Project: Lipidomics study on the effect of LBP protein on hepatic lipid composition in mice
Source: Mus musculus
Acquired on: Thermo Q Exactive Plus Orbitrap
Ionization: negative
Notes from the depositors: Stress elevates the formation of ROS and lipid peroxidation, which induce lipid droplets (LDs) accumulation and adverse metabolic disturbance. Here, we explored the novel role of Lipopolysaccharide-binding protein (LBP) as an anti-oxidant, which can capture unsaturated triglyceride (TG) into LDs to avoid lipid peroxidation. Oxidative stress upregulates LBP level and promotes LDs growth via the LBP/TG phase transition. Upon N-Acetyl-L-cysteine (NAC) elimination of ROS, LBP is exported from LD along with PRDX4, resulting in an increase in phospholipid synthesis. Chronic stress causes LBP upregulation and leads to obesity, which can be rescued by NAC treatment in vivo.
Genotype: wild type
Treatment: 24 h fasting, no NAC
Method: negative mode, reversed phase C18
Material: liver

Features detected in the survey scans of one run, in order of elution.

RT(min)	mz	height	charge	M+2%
6.53	597.432	5.7e4	-	-
6.55	574.452	4.6e5	1	-
6.55	911.507	5.8e4	1	-
6.57	843.519	9.9e5	1	16
6.57	822.530	8.1e5	1	12
6.57	629.421	2.0e5	1	-
6.57	743.399	2.0e5	1	21
6.57	619.392	1.5e5	1	37
6.57	697.408	1.3e5	1	-
6.57	769.420	9.8e4	-	-
6.57	646.411	9.6e4	1	-
6.57	500.432	9.5e4	-	-
6.57	655.437	8.2e4	-	-
6.57	890.517	7.8e4	1	-
6.57	583.415	7.2e4	-	-
6.59	397.205	1.5e5	1	-
6.59	645.409	6.4e4	-	-
6.62	831.503	1.8e5	1	-
6.62	816.540	7.4e4	1	-
6.62	790.526	7.0e4	-	-
6.62	442.203	5.7e4	-	-
6.64	869.534	1.0e6	1	14
6.64	426.172	7.5e4	-	-
6.64	937.522	5.9e4	1	-
6.66	621.438	1.0e5	1	21
6.66	745.470	7.3e4	-	-
6.66	910.584	5.6e4	1	-
6.69	754.503	1.1e5	1	-
6.69	949.511	1.0e5	-	-
6.69	611.409	5.8e4	1	-
6.71	817.504	5.6e5	1	-
6.71	855.504	3.0e5	1	-
6.71	804.519	2.2e5	1	-
6.71	858.552	2.1e5	1	14
6.71	800.545	9.0e4	1	-
6.71	940.533	5.9e4	-	-
6.74	795.519	9.4e5	1	17
6.74	767.487	1.8e5	1	-
6.74	863.507	7.2e4	1	-
6.74	862.582	7.0e4	-	-
6.76	693.495	1.3e5	1	-
6.76	808.493	9.4e4	1	70
6.76	781.503	7.0e4	1	-
6.78	717.470	1.0e5	1	-
6.78	424.156	8.5e4	-	-
6.78	846.586	8.5e4	1	-
6.78	380.163	5.7e4	-	-
6.81	883.560	8.9e4	1	-
6.81	604.462	6.0e4	-	-
6.83	872.545	6.6e5	1	18
6.83	955.494	2.0e5	1	15
6.83	752.452	9.6e4	1	-
6.83	807.539	6.7e4	-	-
6.83	400.157	6.4e4	-	-
6.83	736.456	6.4e4	-	-
6.83	683.467	5.4e4	-	-
6.85	842.556	5.1e5	1	18
6.85	887.505	4.9e5	1	14
6.85	618.478	2.2e5	-	-
6.85	1023.481	1.2e5	1	-
6.85	204.880	1.2e5	-	-
6.85	840.540	8.4e4	1	-
6.85	1091.467	6.0e4	-	-
6.85	205.130	5.4e4	-	-
6.88	857.519	8.6e5	1	15
6.88	758.476	1.8e5	1	16
6.88	864.543	8.6e4	1	-
6.88	408.161	6.8e4	-	-
6.90	866.556	3.5e5	1	-
6.90	903.559	1.3e5	1	-
6.90	806.535	1.3e5	-	-
6.90	913.522	9.1e4	1	-
6.90	384.161	6.4e4	-	-
6.90	981.510	5.7e4	1	-
6.92	507.388	6.2e5	1	5
6.92	1370.779	5.5e5	1	31
6.92	652.457	4.8e5	1	9
6.92	886.582	1.1e5	1	-
6.92	870.587	1.1e5	1	-
6.92	811.473	6.5e4	-	-
6.92	410.177	5.7e4	-	-
6.95	990.549	1.1e5	1	-
6.97	793.503	7.1e5	-	-
6.97	794.506	6.3e5	-	-
6.97	860.545	7.5e4	1	-
6.99	784.493	9.2e5	1	12
6.99	772.514	4.9e5	1	-
6.99	901.546	3.2e5	1	-
6.99	871.549	1.8e5	-	-
6.99	866.516	1.6e5	1	17
6.99	631.437	1.0e5	-	-
6.99	846.587	7.8e4	1	-
6.99	934.503	7.5e4	1	-
6.99	852.480	6.2e4	-	-
7.01	446.377	3.5e5	1	-
7.01	916.533	2.5e5	1	-
7.01	869.532	1.6e5	1	-
7.01	984.521	9.8e4	-	-
7.01	920.597	8.7e4	1	-
7.01	704.451	6.2e4	1	-
7.04	831.503	4.9e5	1	14
7.04	756.462	1.9e5	1	-
7.06	754.503	1.2e5	1	-
7.06	1167.701	1.0e5	1	25
7.06	732.463	8.7e4	1	-
7.08	1151.707	2.2e5	1	24
7.08	734.478	1.9e5	1	-
7.08	889.522	1.0e5	-	-
7.08	952.518	7.7e4	-	-
7.11	890.518	3.6e5	1	-
7.11	863.505	2.5e5	1	17
7.11	958.506	1.3e5	1	-
7.11	931.493	1.0e5	1	-
7.11	205.633	6.5e4	-	-
7.13	719.535	8.8e5	1	12
7.13	745.503	7.1e5	1	11
7.13	778.505	2.7e5	1	-
7.13	776.487	8.8e4	-	-
7.13	787.500	5.9e4	-	-
7.15	837.489	6.6e5	1	-
7.15	857.519	3.3e5	1	-
7.15	905.478	2.1e5	1	-
7.15	879.504	1.1e5	1	-
7.15	973.467	9.3e4	1	-
7.18	949.508	3.0e5	1	-
7.18	902.544	2.7e5	1	18
7.18	866.557	1.4e5	-	-
7.18	220.380	8.9e4	-	-
7.18	1017.495	8.8e4	1	-
7.18	239.129	5.5e4	-	-
7.20	892.533	5.6e5	1	17
7.20	782.534	2.4e5	1	-
7.20	960.520	1.7e5	1	-
7.20	780.518	1.7e5	1	-
7.20	855.505	1.2e5	1	-
7.20	206.136	1.2e5	-	-
7.20	814.519	9.0e4	-	-
7.20	1028.511	8.5e4	1	-
7.20	764.524	8.1e4	-	-
7.20	206.142	5.4e4	-	-
7.20	206.387	5.4e4	-	-
7.22	842.556	3.2e5	1	25
7.22	722.498	1.0e5	-	-
7.22	810.530	7.0e4	1	-
7.25	655.422	9.9e5	1	-
7.25	701.427	2.6e5	-	-
7.25	1253.771	2.2e5	-	-
7.25	902.495	1.4e5	1	-
7.25	1243.744	7.7e4	1	55
7.25	224.640	7.5e4	-	-
7.27	966.549	2.8e5	1	17
7.27	212.136	1.8e5	-	-
7.27	904.602	1.7e5	1	-
7.27	212.387	9.4e4	-	-
7.27	804.519	8.9e4	1	-
7.27	1052.508	8.2e4	1	-
7.27	792.541	8.2e4	1	-
7.27	619.386	7.7e4	-	-
7.27	1034.537	7.5e4	1	-
7.27	212.143	6.4e4	-	-
7.27	1575.060	5.9e4	1	-
7.29	916.533	6.6e5	1	19
7.29	907.536	5.0e5	1	13
7.29	839.505	4.1e5	1	18
7.29	632.494	2.6e5	1	-
7.29	984.520	2.2e5	1	21
7.29	907.492	1.1e5	1	-
7.29	870.587	8.8e4	-	-
7.29	838.519	7.8e4	-	-
7.29	786.531	5.8e4	-	-
7.29	975.483	5.4e4	1	-
7.32	1135.710	3.7e5	1	38
7.32	761.496	3.0e5	-	-
7.32	813.514	8.9e4	-	-
7.32	792.582	8.3e4	-	-
7.34	778.503	6.1e5	1	-
7.34	743.487	3.8e5	1	-
7.34	924.577	1.7e5	1	-
7.34	411.221	1.7e5	1	-
7.34	728.488	1.6e5	1	-
7.34	456.219	8.5e4	-	-
7.36	871.550	3.7e5	1	-
7.36	526.448	3.0e5	1	-
7.36	847.551	2.8e5	-	-
7.36	789.517	1.2e5	1	-
7.36	437.237	9.0e4	-	-
7.36	731.488	8.3e4	-	-
7.36	896.467	7.2e4	-	-
7.36	594.436	6.9e4	-	-
7.36	361.163	5.7e4	-	-
7.39	748.514	3.0e5	1	-
7.39	749.549	1.5e5	-	-
7.39	829.482	6.3e4	-	-
7.41	866.515	2.0e5	1	-
7.43	993.493	3.6e5	1	-
7.43	861.489	1.6e5	-	-
7.43	710.477	1.5e5	-	-
7.43	682.446	9.1e4	-	-
7.43	1133.695	8.8e4	-	-
7.46	1716.044	7.1e5	1	55
7.46	957.446	3.8e5	-	-
7.46	998.446	2.5e5	-	-
7.46	933.623	2.3e5	1	-
7.46	1738.029	1.5e5	1	-
7.46	987.477	1.1e5	-	-
7.46	217.014	9.0e4	-	-
7.46	836.546	8.1e4	-	-
7.46	207.066	7.3e4	-	-
7.48	214.380	1.0e6	2	-
7.48	790.504	6.0e5	1	16
7.48	214.631	5.0e5	-	-
7.48	1119.716	5.0e5	1	-
7.48	214.386	4.5e5	-	-
7.48	362.875	2.8e5	-	-
7.48	390.870	2.4e5	-	-
7.48	812.548	2.3e5	-	-
7.48	214.637	2.3e5	-	-
7.48	229.937	1.5e5	-	-
7.48	233.930	8.8e4	-	-
7.48	338.197	5.7e4	-	-
7.50	736.493	7.2e5	1	15
7.50	942.549	7.1e5	1	18
7.50	1687.082	4.0e5	1	56
7.50	218.640	3.1e5	-	-
7.50	232.931	2.7e5	-	-
7.50	301.220	2.5e5	-	-
7.50	814.544	1.7e5	-	-
7.50	218.647	1.4e5	-	-
7.50	1010.538	1.2e5	-	-
7.50	894.587	9.7e4	-	-
7.50	299.919	9.7e4	-	-
7.50	335.051	5.5e4	-	-
7.52	218.891	1.6e5	-	-
7.52	309.207	9.9e4	-	-
7.52	864.533	9.0e4	-	-
7.52	229.144	8.1e4	-	-
7.52	241.181	6.4e4	-	-
7.52	270.216	5.4e4	-	-
7.55	804.520	1.8e5	-	-
7.55	602.483	1.4e5	-	-
7.55	878.496	1.3e5	-	-
7.55	871.539	1.3e5	-	-
7.55	283.191	1.1e5	-	-
7.57	828.480	6.1e5	1	14
7.57	951.523	4.0e5	1	-
7.57	220.884	2.7e5	-	-
7.57	521.403	2.5e5	1	-
7.57	816.518	2.5e5	-	-
7.57	919.555	2.1e5	-	-
7.57	206.136	1.9e5	-	-
7.57	221.135	1.4e5	-	-
7.57	721.485	1.3e5	-	-
7.57	206.387	9.5e4	-	-
7.57	363.876	7.8e4	-	-
7.57	206.142	7.6e4	-	-
7.57	239.129	6.0e4	-	-
7.59	786.531	3.6e5	-	-
7.59	233.154	2.2e5	-	-
7.59	1663.079	1.3e5	1	-
7.59	221.141	8.2e4	-	-
7.62	916.532	3.1e5	1	-
7.62	842.556	2.1e5	1	-
7.62	714.508	1.2e5	-	-
7.62	1613.064	8.4e4	1	-
7.62	212.388	7.9e4	-	-
7.64	901.506	5.8e5	1	-
7.64	208.380	3.5e5	-	-
7.64	842.516	3.4e5	1	-
7.64	208.631	1.6e5	-	-
7.64	832.513	1.5e5	-	-
7.64	208.386	1.4e5	-	-
7.64	1637.063	1.1e5	1	-
7.64	1564.046	1.1e5	-	-
7.64	208.637	7.9e4	-	-
7.64	271.191	6.3e4	-	-
7.66	969.495	1.3e5	-	-
7.66	960.522	8.3e4	-	-
7.66	243.062	5.6e4	-	-
7.68	892.533	6.4e5	1	21
7.68	719.487	6.3e5	1	-
7.68	873.566	5.0e5	-	-
7.68	748.514	9.3e4	-	-
7.68	907.536	6.6e4	-	-
7.68	223.097	6.4e4	-	-
7.68	738.502	5.7e4	-	-
7.71	904.533	2.8e5	1	-
7.71	844.571	1.7e5	-	-
7.71	695.510	7.9e4	-	-
7.71	525.281	6.1e4	-	-
7.73	909.551	3.2e5	1	23
7.73	1189.756	2.7e5	1	-
7.73	927.523	2.7e5	1	-
7.73	806.535	2.1e5	1	-
7.73	805.524	1.7e5	-	-
7.73	812.548	1.2e5	1	-
7.73	878.592	1.1e5	-	-
7.73	208.065	7.4e4	-	-
7.75	868.533	8.6e5	1	-
7.75	710.477	4.1e5	1	-
7.75	895.535	1.8e5	-	-
7.75	936.521	1.4e5	1	-
7.75	214.884	1.4e5	-	-
7.75	215.135	6.6e4	-	-
7.75	214.890	5.8e4	-	-
7.77	200.136	3.9e5	2	-
7.77	740.524	2.6e5	-	-
7.77	200.387	2.0e5	-	-
7.77	766.502	1.9e5	1	-
7.77	1556.090	1.8e5	1	-
7.77	200.142	1.7e5	-	-
7.77	200.393	8.9e4	-	-
7.77	315.254	6.8e4	-	-
7.80	900.577	2.9e5	1	-
7.80	790.541	2.4e5	1	-
7.80	765.577	1.9e5	-	-
7.80	730.503	1.1e5	-	-
7.80	780.519	8.2e4	-	-
7.82	918.548	8.1e5	1	19
7.82	854.496	5.0e5	1	15
7.82	212.640	4.6e5	2	-
7.82	1606.106	2.9e5	1	69
7.82	1592.068	2.5e5	1	-
7.82	212.891	2.3e5	-	-
7.82	1657.125	2.2e5	-	-
7.82	212.647	2.0e5	2	-
7.82	765.520	1.4e5	-	-
7.82	1566.055	1.0e5	-	-
7.82	212.897	9.4e4	-	-
7.84	206.136	1.9e5	-	-
7.84	1542.053	1.5e5	1	-
7.84	1631.111	1.3e5	-	-
7.84	986.537	1.1e5	-	-
7.84	227.129	8.9e4	-	-
7.84	206.142	8.4e4	-	-
7.84	841.538	8.1e4	-	-
7.84	709.482	7.5e4	-	-
7.87	602.483	1.9e5	-	-
7.87	741.527	1.7e5	-	-
7.87	792.516	1.7e5	-	-
7.87	1192.774	1.7e5	-	-
7.87	697.482	1.4e5	-	-
7.87	1581.093	1.2e5	-	-
7.87	223.134	8.2e4	-	-
7.89	804.480	3.9e5	-	-
7.89	782.535	3.8e5	1	-
7.89	930.504	7.1e4	-	-
7.89	492.362	5.7e4	-	-
7.91	828.481	4.9e5	1	16
7.91	809.517	2.1e5	-	-
7.91	758.498	1.3e5	-	-
7.91	1493.028	1.3e5	-	-
7.91	896.470	1.0e5	-	-
7.91	1516.035	1.0e5	-	-
7.91	550.425	7.7e4	-	-
7.91	209.081	6.1e4	-	-
7.91	314.242	5.6e4	-	-
7.91	221.118	5.6e4	-	-
7.93	813.491	6.8e5	1	-
7.93	865.576	6.1e4	-	-
7.93	207.139	5.6e4	-	-
7.96	686.477	3.7e5	1	-
7.96	718.483	1.9e5	-	-
7.96	742.503	9.7e4	-	-
7.96	248.980	6.3e4	-	-
7.98	791.533	3.0e5	-	-
7.98	1527.063	1.7e5	1	-
8.00	206.640	8.5e5	2	-
8.00	1608.121	7.6e5	1	54
8.00	763.561	6.3e5	1	12
8.00	766.539	4.9e5	1	-
8.00	206.891	4.2e5	-	-
8.00	206.646	3.6e5	-	-
8.00	816.533	1.9e5	-	-
8.00	604.496	1.7e5	1	-
8.00	206.897	1.6e5	-	-
8.00	1582.107	1.6e5	1	-
8.00	1677.111	1.2e5	-	-
8.00	1553.076	1.2e5	1	-
8.00	818.533	1.0e5	-	-
8.00	870.588	8.3e4	-	-
8.00	854.592	8.2e4	-	-
8.00	272.231	6.3e4	-	-
8.03	778.568	3.3e5	1	-
8.03	840.516	1.7e5	-	-
8.03	1594.103	9.3e4	-	-
8.03	588.332	5.4e4	-	-
8.05	733.482	9.6e5	1	14
8.05	1189.756	7.1e5	1	-
8.05	962.537	2.9e5	1	-
8.05	723.498	1.5e5	-	-
8.05	257.939	1.1e5	-	-
8.05	217.884	8.5e4	-	-
8.05	1653.095	8.2e4	-	-
8.05	230.020	7.7e4	-	-
8.05	881.534	7.1e4	-	-
8.05	203.137	6.5e4	-	-
8.05	293.212	6.0e4	-	-
8.07	969.611	9.5e5	1	24
8.07	961.606	8.9e5	1	22
8.07	1237.777	5.4e5	1	-
